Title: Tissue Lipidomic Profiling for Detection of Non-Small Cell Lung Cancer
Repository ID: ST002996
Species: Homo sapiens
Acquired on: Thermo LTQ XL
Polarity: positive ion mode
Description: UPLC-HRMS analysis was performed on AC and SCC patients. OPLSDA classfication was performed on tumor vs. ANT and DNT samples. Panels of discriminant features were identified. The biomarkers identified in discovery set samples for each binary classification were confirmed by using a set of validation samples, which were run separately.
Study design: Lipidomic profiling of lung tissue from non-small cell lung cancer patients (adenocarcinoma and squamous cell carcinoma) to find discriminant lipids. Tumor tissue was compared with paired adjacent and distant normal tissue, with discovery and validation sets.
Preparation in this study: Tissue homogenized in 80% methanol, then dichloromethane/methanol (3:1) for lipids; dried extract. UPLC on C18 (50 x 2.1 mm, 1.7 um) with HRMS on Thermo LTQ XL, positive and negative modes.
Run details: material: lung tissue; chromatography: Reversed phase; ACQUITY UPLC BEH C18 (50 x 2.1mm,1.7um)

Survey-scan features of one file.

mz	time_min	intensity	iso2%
625.5186	14.18	6.0e5	-
279.2319	14.18	5.6e5	-
607.5659	14.22	5.7e6	-
688.6214	14.22	2.7e6	-
760.6196	14.22	1.9e6	-
836.6508	14.22	1.9e6	-
866.6608	14.22	1.9e6	-
341.3047	14.22	1.7e6	-
1076.7875	14.22	1.2e6	-
860.7347	14.22	9.8e5	-
744.6493	14.22	8.6e5	-
594.6192	14.22	8.4e5	-
728.6542	14.22	8.3e5	-
668.5942	14.22	6.0e5	-
321.3153	14.22	5.6e5	-
642.6009	14.24	5.1e6	-
816.6437	14.24	5.0e6	-
836.6960	14.24	2.7e6	-
663.5318	14.24	2.5e6	-
894.7303	14.24	2.0e6	-
694.6357	14.24	1.7e6	-
760.6452	14.24	1.3e6	-
598.5765	14.24	1.2e6	-
764.5217	14.24	1.1e6	-
659.4065	14.24	9.2e5	-
668.6196	14.24	8.8e5	-
368.3393	14.24	8.2e5	-
758.7045	14.24	7.2e5	-
591.4965	14.24	5.2e5	-
122.0813	14.25	7.5e6	-
888.6682	14.25	5.9e6	19
720.6504	14.25	3.4e6	-
948.7390	14.25	2.9e6	-
808.7013	14.25	2.7e6	-
619.5272	14.25	1.0e6	-
686.6386	14.25	8.7e5	-
565.5669	14.25	7.9e5	-
579.5346	14.25	7.2e5	-
1102.8037	14.25	6.7e5	-
960.7635	14.25	6.4e5	-
383.3306	14.27	2.3e6	-
762.6355	14.27	1.9e6	-
666.6879	14.27	1.2e6	-
809.6508	14.27	7.2e5	-
868.6758	14.29	3.3e6	-
842.6617	14.29	1.8e6	-
962.7798	14.29	1.3e6	-
755.7225	14.29	1.1e6	-
616.6364	14.29	9.2e5	-
158.6600	14.29	8.7e5	-
901.7332	14.29	8.0e5	-
869.7476	14.29	7.7e5	-
620.5978	14.29	7.5e5	-
718.7183	14.29	7.0e5	-
824.6156	14.29	5.1e5	-
102.6352	14.29	5.1e5	-
660.6261	14.31	4.9e6	-
795.6289	14.31	3.7e6	19
817.6098	14.31	1.9e6	-
719.7397	14.31	1.7e6	-
853.7157	14.31	1.3e6	-
936.7662	14.31	1.2e6	-
266.2840	14.31	1.1e6	-
102.5238	14.31	9.3e5	-
1052.7862	14.31	9.3e5	-
944.7064	14.31	7.1e5	-
698.6417	14.33	4.6e6	-
846.2919	14.33	2.9e6	73
710.6290	14.33	1.3e6	-
734.7137	14.33	1.2e6	-
549.4885	14.33	7.9e5	-
747.6691	14.33	6.5e5	-
384.3344	14.33	5.9e5	-
682.6695	14.36	3.1e6	-
736.6445	14.36	2.4e6	-
820.7056	14.36	2.0e6	-
361.2735	14.36	1.6e6	-
602.5865	14.36	7.3e5	-
284.3312	14.36	6.6e5	-
103.0951	14.36	6.3e5	-
264.2683	14.38	7.6e6	-
771.7183	14.38	5.8e6	-
856.6769	14.38	4.3e6	-
740.5222	14.38	2.8e6	-
838.7131	14.38	2.3e6	-
846.7364	14.38	2.0e6	-
628.3740	14.38	1.8e6	-
162.6586	14.38	1.6e6	-
575.5028	14.38	1.4e6	-
720.6880	14.38	1.4e6	-
283.2824	14.38	1.2e6	-
895.7350	14.38	1.1e6	-
766.5376	14.38	8.8e5	-
723.7332	14.38	8.4e5	-
158.1552	14.38	8.2e5	-
912.7644	14.38	8.0e5	-
718.5376	14.38	6.2e5	-
699.5951	14.40	9.0e6	-
614.6228	14.40	5.7e6	-
900.7315	14.40	3.2e6	-
651.7055	14.40	1.8e6	-
754.6701	14.40	1.7e6	-
934.7608	14.40	8.4e5	-
162.9095	14.40	7.9e5	-
930.7703	14.40	5.9e5	-
981.2783	14.42	8.1e6	49
980.2776	14.42	7.8e6	-
804.6455	14.42	2.7e6	-
650.5874	14.42	2.6e6	-
1028.7884	14.42	2.4e6	35
735.7359	14.42	2.0e6	-
828.7283	14.42	1.6e6	-
680.6551	14.42	1.6e6	-
800.6509	14.42	1.4e6	-
737.6478	14.42	1.4e6	-
601.5193	14.42	1.4e6	-
888.7081	14.42	9.8e5	-
938.7788	14.42	9.4e5	-
732.6177	14.42	8.3e5	-
650.1963	14.42	7.8e5	-
990.8083	14.42	7.5e5	-
297.2424	14.42	6.1e5	-
1079.8054	14.42	6.0e5	-
1004.7795	14.42	5.7e5	-
732.5523	14.42	5.6e5	-
908.7469	14.44	3.9e6	20
689.6425	14.44	1.8e6	-
880.6768	14.44	1.7e6	-
1055.8075	14.44	1.1e6	-
711.6295	14.44	9.7e5	-
962.7522	14.44	8.9e5	-
794.5625	14.44	6.7e5	-
902.6841	14.46	4.6e6	-
822.7182	14.46	1.8e6	-
990.7520	14.46	1.6e6	-
939.7872	14.46	1.4e6	-
712.6815	14.46	1.0e6	-
1054.8032	14.46	9.8e5	-
1055.9650	14.46	9.3e5	-
980.7880	14.46	8.7e5	-
840.7311	14.48	6.0e6	-
762.6609	14.48	2.1e6	-
728.6542	14.48	1.4e6	-
964.7954	14.48	1.1e6	-
1078.8008	14.48	1.0e6	-
912.7393	14.48	9.6e5	-
739.6270	14.48	7.6e5	-
1142.8194	14.48	7.4e5	-
602.5226	14.48	6.4e5	-
830.7010	14.51	6.2e6	-
678.6748	14.51	3.9e6	-
627.5350	14.51	2.3e6	-
965.8026	14.51	1.6e6	-
680.7046	14.51	1.2e6	-
670.6455	14.51	1.2e6	-
1104.8188	14.51	8.7e5	-
886.7240	14.53	6.9e6	15
838.6891	14.53	2.8e6	-
914.7220	14.53	1.5e6	-
1006.7839	14.53	1.4e6	-
706.7175	14.53	1.3e6	-
936.7373	14.53	1.1e6	-
602.6239	14.53	9.4e5	-
737.5473	14.53	6.7e5	-
279.2318	14.53	6.6e5	-
284.2948	14.53	6.1e5	-
864.7076	14.55	4.3e6	-
710.7130	14.55	4.1e6	-
884.7460	14.55	3.4e6	-
690.6163	14.55	1.8e6	-
773.7278	14.55	1.2e6	-
893.7228	14.55	9.2e5	-
714.6482	14.55	7.4e5	-
684.2033	14.55	5.3e5	-
1080.8168	14.55	5.2e5	-
869.6617	14.57	1.3e6	-
914.7806	14.57	1.2e6	-
704.6908	14.57	1.1e6	-
604.5383	14.57	8.9e5	-
855.7012	14.57	8.5e5	-
690.6755	14.57	7.4e5	-
343.2958	14.57	5.3e5	-
219.1743	14.57	5.2e5	-
1016.7688	14.59	3.7e6	-
696.6872	14.59	3.1e6	-
730.6697	14.59	1.7e6	-
735.6243	14.59	7.3e5	-
256.2634	14.59	6.6e5	-
648.5628	14.59	5.5e5	-
722.7132	14.61	4.1e6	-
966.7539	14.61	3.5e6	-
702.6151	14.61	1.9e6	-
841.6861	14.61	1.9e6	-
982.7815	14.61	1.2e6	-
857.7475	14.61	1.1e6	-
969.7530	14.61	9.0e5	-
785.7341	14.61	8.9e5	-
167.0128	14.61	8.2e5	-
772.6813	14.61	6.7e5	-
1021.7252	14.61	6.6e5	-
1007.7847	14.61	6.5e5	-
844.6783	14.63	3.6e6	-
895.6791	14.63	9.3e5	-
704.6550	14.63	9.2e5	-
971.7087	14.63	8.2e5	-
1008.7949	14.63	7.4e5	-
810.6024	14.63	6.8e5	-
685.6108	14.63	6.2e5	-
312.3625	14.63	5.9e5	-
286.3104	14.63	5.7e5	-
940.7379	14.65	2.6e6	-
701.6047	14.65	2.0e6	-
696.6497	14.65	1.9e6	-
793.6324	14.65	1.8e6	-
603.5349	14.65	1.5e6	-
746.6652	14.65	1.1e6	-
945.6966	14.65	7.2e5	-
988.7967	14.65	6.5e5	-
127.0391	14.65	5.5e5	-
809.6045	14.65	5.5e5	-
890.7225	14.67	3.8e6	-
577.5192	14.67	3.7e6	-
920.3111	14.67	2.5e6	71
675.5902	14.67	8.8e5	-
835.6208	14.67	7.0e5	-
758.6509	14.67	6.1e5	-
367.1103	14.67	6.0e5	-
748.6809	14.69	1.6e6	-
721.5773	14.69	1.5e6	-
551.5034	14.69	1.3e6	-
1004.7889	14.69	1.3e6	-
629.5505	14.69	7.7e5	-
776.6780	14.69	6.7e5	-
685.4350	14.69	5.6e5	-
726.6969	14.69	5.1e5	-
658.6473	14.71	6.1e6	-
712.6450	14.71	3.9e6	-
1054.2968	14.71	3.0e6	95
1030.8045	14.71	2.1e6	45
339.2893	14.71	1.8e6	-
819.6454	14.71	1.7e6	-
950.7569	14.71	1.7e6	30
768.5535	14.71	1.7e6	-
740.5223	14.71	1.6e6	-
721.7579	14.71	7.2e5	-
735.5724	14.71	7.1e5	-
888.7645	14.71	6.6e5	-
694.4956	14.71	6.5e5	-
717.6013	14.71	6.4e5	-
334.2951	14.71	6.0e5	-
870.7309	14.71	5.8e5	-
100.0812	14.71	5.3e5	-
662.6806	14.72	7.4e6	11
694.7180	14.72	5.2e6	-
727.6210	14.72	1.5e6	-
926.7555	14.72	1.3e6	-
1023.7404	14.72	1.2e6	-
1033.7966	14.72	1.2e6	-
116.1437	14.72	1.2e6	-
1056.8193	14.72	1.2e6	-
743.6177	14.72	1.1e6	-
749.5464	14.72	1.0e6	-
720.7339	14.72	7.7e5	-
915.7830	14.72	6.6e5	-
1039.7150	14.72	6.4e5	-
738.6601	14.74	5.3e6	15
1018.7843	14.74	5.1e6	-
997.7257	14.74	4.7e6	-
722.6659	14.74	4.1e6	15
407.3326	14.74	2.5e6	-
605.5503	14.74	2.4e6	-
1013.6993	14.74	2.1e6	-
785.6056	14.74	1.1e6	-
1096.8183	14.74	1.0e6	-
1028.7876	14.74	9.4e5	-
806.7233	14.74	8.6e5	-
110.3065	14.74	8.6e5	-
737.5475	14.74	6.4e5	-
110.4179	14.74	5.7e5	-
723.5089	14.74	5.4e5	-
684.2026	14.74	5.3e5	-
769.6317	14.76	2.4e6	-
688.6567	14.76	1.6e6	-
422.3030	14.76	1.5e6	-
718.5379	14.76	9.9e5	-
722.5795	14.76	8.4e5	-
872.7472	14.76	8.1e5	-
784.5268	14.76	6.0e5	-
846.7314	14.78	1.7e6	-
710.7025	14.78	1.4e6	-
444.4240	14.78	9.0e5	-
122.0715	14.78	6.1e5	-
660.6651	14.80	9.3e6	-
921.6938	14.80	3.0e6	-
722.5278	14.80	1.7e6	-
937.6685	14.80	1.5e6	-
381.0792	14.80	1.3e6	-
887.6508	14.80	1.0e6	-
907.7483	14.80	9.1e5	-
700.6575	14.82	4.5e6	-
858.6938	14.82	3.6e6	-
850.7070	14.82	2.8e6	21
736.7290	14.82	1.8e6	-
896.7109	14.82	1.2e6	-
757.6487	14.82	1.0e6	-
833.6786	14.82	9.0e5	-
295.2269	14.82	5.3e5	-
718.7070	14.82	5.2e5	-
941.8048	14.84	3.1e6	25
967.8188	14.84	2.4e6	31
795.6476	14.84	2.2e6	-
205.0683	14.84	1.6e6	-
428.3847	14.84	8.7e5	-
758.7009	14.84	8.3e5	-
429.4051	14.84	7.9e5	-
823.6676	14.84	6.6e5	-
144.9821	14.84	6.5e5	-
904.7406	14.84	6.5e5	-
947.7668	14.84	5.3e5	-
973.7252	14.86	6.2e6	-
845.6617	14.86	4.8e6	-
443.4208	14.86	3.1e6	-
871.6774	14.86	3.0e6	-
989.6995	14.86	3.0e6	-
861.6370	14.86	2.2e6	-
1010.8113	14.86	1.9e6	-
1009.7966	14.86	1.8e6	-
1044.8008	14.86	1.8e6	-
748.5438	14.86	1.7e6	-
963.6836	14.86	1.6e6	-
1072.8167	14.86	1.5e6	-
983.7848	14.86	1.4e6	-
1035.8146	14.86	1.3e6	-
811.6209	14.86	8.4e5	-
415.3893	14.86	7.6e5	-
908.7674	14.86	6.2e5	-
473.2651	14.86	5.8e5	-
319.3037	14.86	5.4e5	-
442.4002	14.88	9.0e6	-
597.4875	14.88	3.5e6	-
947.7096	14.88	3.4e6	-
999.7402	14.88	3.1e6	-
888.7374	14.88	2.6e6	-
1015.7137	14.88	1.8e6	-
740.7124	14.88	1.1e6	-
291.2165	14.88	8.2e5	-
650.6805	14.90	4.3e6	-
647.5024	14.90	1.4e6	-
726.6595	14.90	1.2e6	-
736.5436	14.90	1.1e6	-
723.5311	14.90	1.1e6	-
764.5746	14.90	8.7e5	-
110.5303	14.90	8.3e5	-
818.5900	14.90	7.4e5	-
774.6955	14.90	6.9e5	-
104.7492	14.90	6.5e5	-
356.3523	14.90	6.4e5	-
901.6459	14.92	8.8e6	29
907.7250	14.92	3.1e6	-
535.3781	14.92	2.9e6	-
399.2529	14.92	2.2e6	-
523.3782	14.92	1.5e6	-
727.5656	14.92	1.5e6	-
395.3670	14.92	1.3e6	-
409.3829	14.92	1.1e6	-
591.4407	14.92	1.1e6	-
331.1904	14.92	9.7e5	-
1098.8326	14.92	8.6e5	-
149.1325	14.92	8.4e5	-
910.7523	14.92	7.9e5	-
912.7740	14.92	7.9e5	-
102.4147	14.92	6.3e5	-
811.6840	14.92	5.9e5	-
133.1012	14.92	5.8e5	-
908.7438	14.94	3.0e6	-
467.3155	14.94	2.9e6	-
603.4406	14.94	2.7e6	-
713.5499	14.94	2.3e6	-
781.6119	14.94	2.2e6	-
671.5026	14.94	2.1e6	-
455.3155	14.94	2.1e6	-
913.6681	14.94	2.0e6	-
984.7585	14.94	1.9e6	-
886.7584	14.94	1.8e6	-
441.3001	14.94	1.8e6	-
645.4875	14.94	1.7e6	-
949.7827	14.94	1.6e6	-
509.3625	14.94	1.6e6	-
577.4254	14.94	1.6e6	-
182.0574	14.94	1.5e6	-
752.6755	14.94	1.4e6	-
237.1120	14.94	1.3e6	-
659.5028	14.94	1.1e6	-
373.2370	14.94	1.1e6	-
327.3045	14.94	1.1e6	-
259.2420	14.94	9.0e5	-
177.1637	14.94	8.9e5	-
387.2529	14.94	8.9e5	-
739.5661	14.94	8.8e5	-
469.4364	14.94	8.2e5	-
